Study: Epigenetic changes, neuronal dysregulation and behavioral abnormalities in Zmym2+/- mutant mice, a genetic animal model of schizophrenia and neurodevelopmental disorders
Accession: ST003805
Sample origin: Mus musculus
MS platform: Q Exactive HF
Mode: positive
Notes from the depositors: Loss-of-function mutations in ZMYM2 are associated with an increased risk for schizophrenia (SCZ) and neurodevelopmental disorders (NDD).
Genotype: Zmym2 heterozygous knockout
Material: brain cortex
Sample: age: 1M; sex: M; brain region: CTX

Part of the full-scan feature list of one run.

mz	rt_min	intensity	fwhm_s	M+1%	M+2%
125.071	4.04	1.5e6	13	-	-
346.241	4.04	2.8e5	9	-	-
159.082	4.04	2.5e5	11	-	-
231.120	4.04	2.3e5	7	-	-
89.060	4.05	1.3e6	7	-	-
133.086	4.05	1.1e6	8	-	-
254.196	4.05	3.5e5	9	-	-
191.128	4.08	2.5e5	13	-	-
196.155	4.09	4.1e5	8	-	-
196.170	4.10	1.2e6	23	-	-
152.100	4.10	8.8e5	11	-	-
89.060	4.10	1.3e6	3	-	-
173.079	4.10	7.6e5	6	-	-
123.092	4.11	4.6e5	4	-	-
168.123	4.11	2.9e6	8	7	-
158.081	4.11	8.5e5	5	-	-
130.086	4.11	2.8e5	12	-	-
166.098	4.12	1.5e6	3	-	-
123.053	4.12	4.5e5	3	-	-
100.076	4.12	2.4e6	7	-	-
125.071	4.13	1.8e6	6	-	-
132.077	4.13	3.6e5	12	-	-
158.081	4.13	9.0e5	4	8	-
173.079	4.14	7.2e5	2	-	-
198.185	4.15	2.0e6	14	-	-
133.086	4.15	6.6e5	2	-	-
223.988	4.16	4.9e5	49	-	-
250.093	4.16	1.8e6	9	-	-
86.060	4.16	5.0e5	8	6	-
124.053	4.16	4.3e5	1	-	-
132.077	4.16	3.8e5	2	-	-
191.049	4.16	3.6e5	9	-	-
268.175	4.17	3.5e5	9	-	-
166.098	4.18	1.5e6	3	-	-
331.222	4.18	5.1e5	8	-	-
267.180	4.19	2.8e6	11	-	-
284.207	4.19	1.2e6	11	13	-
155.082	4.19	2.9e5	23	-	-
132.077	4.21	4.2e5	3	-	-
268.183	4.21	3.8e5	11	-	-
195.088	4.21	3.6e5	1	-	-
125.071	4.23	2.0e6	3	-	-
139.050	4.23	1.0e6	8	-	-
118.086	4.23	2.3e5	4	7	-
166.098	4.23	1.6e6	6	9	-
86.060	4.23	4.9e5	7	-	-
121.040	4.24	4.0e5	8	-	-
207.124	4.24	2.6e5	16	-	-
195.088	4.24	4.1e5	40	-	-
132.077	4.25	4.5e5	3	-	-
141.999	4.25	3.6e5	12	-	-
125.071	4.26	1.8e6	3	-	-
148.060	4.26	2.4e5	3	8	-
226.069	4.27	4.2e5	9	9	-
270.191	4.27	2.3e5	11	-	-
204.087	4.27	7.0e5	12	10	-
342.248	4.27	5.9e5	11	-	-
287.233	4.27	5.6e5	7	17	-
144.066	4.27	5.2e5	13	8	-
158.045	4.27	4.0e5	1	-	-
327.227	4.27	2.8e5	6	-	-
158.045	4.28	1.8e6	1	-	-
198.037	4.28	1.8e6	1	-	-
134.045	4.28	1.8e6	1	-	-
212.149	4.28	4.0e5	1	-	-
385.273	4.29	3.2e6	4	28	4
130.050	4.30	1.2e6	1	-	-
166.098	4.31	1.4e6	1	-	-
148.060	4.31	3.8e5	3	-	-
88.039	4.32	2.6e6	1	-	-
196.126	4.32	2.1e6	2	-	-
361.273	4.32	6.3e5	4	25	-
130.050	4.32	2.7e6	1	-	-
196.170	4.32	1.2e6	15	-	-
124.059	4.32	1.1e6	6	-	-
116.034	4.32	8.8e5	1	-	-
145.170	4.32	2.7e5	22	11	-
206.102	4.32	3.6e5	7	13	-
317.207	4.32	2.7e5	6	19	-
136.062	4.32	2.7e5	2	-	-
100.076	4.33	2.5e6	7	-	-
104.071	4.33	7.3e5	7	5	-
132.077	4.33	5.9e5	5	-	-
151.097	4.33	5.8e5	11	-	-
116.034	4.33	1.9e6	2	-	-
159.048	4.33	1.7e6	2	-	-
148.060	4.33	7.7e5	2	-	-
123.092	4.34	6.0e5	15	-	-
178.060	4.34	8.8e5	2	-	-
240.180	4.34	3.8e5	9	-	-
125.071	4.35	1.3e6	1	-	-
166.098	4.35	1.2e6	3	-	-
89.060	4.35	5.1e5	5	7	-
116.034	4.35	2.5e6	1	-	-
74.024	4.35	3.9e5	2	-	-
212.149	4.36	2.2e6	4	-	-
199.041	4.36	1.9e6	2	-	-
70.029	4.36	6.1e5	2	-	-
135.048	4.37	1.9e6	3	-	-
158.041	4.37	3.7e5	3	-	-
195.118	4.37	2.9e5	5	-	-
159.048	4.37	2.8e6	2	-	-
134.042	4.37	4.0e5	3	-	-
177.112	4.38	4.4e5	10	-	-
116.034	4.39	3.2e6	4	-	-
212.149	4.39	2.3e6	4	-	-
70.029	4.39	8.6e5	2	-	-
100.076	4.40	2.5e6	3	-	-
166.098	4.40	1.4e6	2	-	-
132.077	4.40	7.3e5	14	-	-
74.024	4.40	7.0e5	3	-	-
136.062	4.40	4.4e5	6	-	-
312.004	4.40	7.2e5	19	-	-
351.103	4.40	5.0e5	9	15	-
154.061	4.40	4.5e5	10	-	-
133.086	4.40	8.1e5	8	-	-
213.153	4.41	2.3e5	8	-	-
148.060	4.41	1.5e6	3	-	-
400.020	4.41	4.8e5	11	15	-
126.092	4.41	4.4e5	30	-	-
291.988	4.42	3.8e5	8	-	-
405.022	4.42	5.1e5	16	-	-
286.103	4.42	4.2e5	8	-	-
198.032	4.42	2.8e5	4	-	-
137.046	4.42	2.5e5	13	-	-
176.051	4.43	1.5e6	5	5	5
195.118	4.43	3.0e5	6	-	-
575.068	4.43	2.4e5	7	-	-
89.060	4.43	5.4e5	4	-	-
98.024	4.44	4.2e5	11	-	-
433.052	4.44	3.1e5	8	-	-
158.048	4.44	4.5e5	7	-	-
70.029	4.45	9.9e5	3	-	-
104.071	4.45	9.6e5	19	-	-
74.024	4.45	7.6e5	3	-	-
158.049	4.45	4.9e5	7	-	-
114.066	4.45	4.1e5	12	-	-
100.076	4.45	2.5e6	4	-	-
214.011	4.45	2.3e6	9	8	9
339.289	4.45	6.5e5	4	24	-
160.049	4.45	5.3e5	10	-	-
158.041	4.45	4.2e5	3	-	-
236.022	4.45	3.6e5	7	-	-
135.042	4.45	2.3e5	8	-	-
148.061	4.46	1.7e6	2	-	-
373.085	4.46	1.1e6	12	-	-
86.060	4.47	5.0e5	23	-	-
114.092	4.47	3.6e5	13	-	-
254.033	4.47	2.0e6	8	-	-
276.014	4.47	1.8e6	9	-	-
331.259	4.47	5.6e5	5	23	-
158.041	4.47	4.2e5	2	-	-
166.098	4.48	1.0e6	2	-	-
153.041	4.48	4.3e5	9	-	-
148.061	4.48	1.7e6	2	7	-
191.075	4.48	1.1e6	9	15	-
153.066	4.48	8.7e5	6	-	-
84.044	4.48	6.9e5	12	-	-
87.044	4.48	3.1e5	20	-	-
220.082	4.48	2.5e5	7	-	-
100.076	4.49	2.7e6	3	-	-
199.041	4.49	2.2e6	2	-	-
173.064	4.49	2.7e5	8	-	-
74.024	4.49	4.8e5	3	-	-
132.102	4.50	3.4e5	46	-	-
100.076	4.50	2.8e6	5	-	-
118.065	4.51	5.0e5	16	-	-
285.083	4.51	3.7e5	10	-	-
172.061	4.51	2.7e6	7	-	-
148.061	4.51	1.8e6	4	-	-
166.098	4.51	1.1e6	5	-	-
254.168	4.51	4.3e5	8	-	-
141.000	4.51	4.1e5	15	-	-
118.086	4.51	4.1e5	24	-	-
116.034	4.52	1.9e6	2	-	-
270.191	4.52	1.3e6	8	-	-
147.076	4.52	4.8e5	27	-	-
140.107	4.52	4.4e5	39	-	-
253.165	4.53	3.0e6	8	-	-
173.129	4.53	3.1e5	7	-	-
199.041	4.55	1.8e6	5	-	-
116.035	4.55	1.1e6	1	-	-
228.027	4.55	5.5e5	11	7	-
196.170	4.56	1.0e6	3	-	-
125.071	4.57	1.3e6	5	-	-
328.233	4.58	1.0e6	8	-	-
195.123	4.58	1.3e6	4	-	-
118.065	4.58	5.0e5	2	-	-
141.000	4.58	4.5e5	5	-	-
180.033	4.58	4.2e5	6	-	-
311.206	4.59	3.6e5	10	20	-
180.033	4.60	4.7e5	3	6	-
130.050	4.62	2.0e6	2	-	-
199.041	4.62	9.3e5	3	-	-
263.074	4.62	3.8e5	5	12	-
130.050	4.63	1.7e6	3	-	-
196.170	4.64	1.1e6	19	-	-
166.098	4.64	1.2e6	5	-	-
114.066	4.64	3.2e5	4	-	-
100.076	4.65	2.5e6	4	-	-
